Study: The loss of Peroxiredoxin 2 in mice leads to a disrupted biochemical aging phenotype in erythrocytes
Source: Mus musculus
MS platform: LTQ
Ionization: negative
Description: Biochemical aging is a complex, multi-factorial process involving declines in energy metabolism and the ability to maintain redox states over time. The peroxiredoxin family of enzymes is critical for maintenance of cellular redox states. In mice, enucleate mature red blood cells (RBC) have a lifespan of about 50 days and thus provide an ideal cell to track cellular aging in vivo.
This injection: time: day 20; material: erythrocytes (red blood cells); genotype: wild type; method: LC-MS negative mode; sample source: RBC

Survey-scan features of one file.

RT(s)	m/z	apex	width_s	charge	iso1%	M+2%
159	328.8	2.8e3	6	-	-	-
159	301.1	1.8e3	5	-	-	-
160	286.8	4.3e3	2	1	29	-
160	225.2	2.8e3	4	-	-	-
160	261.2	1.4e3	6	-	-	-
160	156.4	3.0e3	6	-	-	-
160	300.4	1.5e3	6	-	-	-
161	471.2	5.4e3	2	1	26	13
161	237.2	2.6e3	4	-	-	-
161	312.8	2.4e3	3	-	-	-
162	187.1	7.6e3	2	-	-	-
162	367.1	2.7e3	4	1	36	-
163	160.4	2.5e3	7	-	-	-
163	259.9	1.4e3	3	-	-	-
163	369.2	1.4e3	4	-	-	-
163	244.9	3.2e3	14	1	26	-
163	312.4	2.5e3	3	-	-	-
164	203.1	4.3e3	6	-	-	-
164	246.2	2.0e3	5	-	-	-
164	204.2	1.5e3	4	-	-	-
164	238.1	5.0e3	2	-	-	-
164	239.1	2.3e3	10	-	-	-
164	462.3	1.3e3	4	-	-	-
165	334.6	2.2e3	12	-	-	-
165	460.2	2.2e3	5	-	-	-
165	267.3	1.8e3	2	-	-	-
165	177.2	8.2e3	2	-	-	-
165	282.4	3.2e3	16	-	-	-
165	311.3	1.7e3	14	-	-	-
165	226.2	1.6e3	27	-	-	-
166	216.3	1.9e3	3	-	-	-
166	247.1	1.8e3	4	-	-	-
166	178.1	1.4e4	2	-	-	-
166	267.1	2.3e3	16	-	-	-
167	244.2	2.1e3	10	-	-	-
167	156.1	1.5e3	4	-	-	-
167	192.2	1.3e3	5	-	-	-
167	191.2	3.0e3	2	-	-	-
167	298.5	1.3e3	5	-	-	-
167	250.8	3.7e3	16	-	-	-
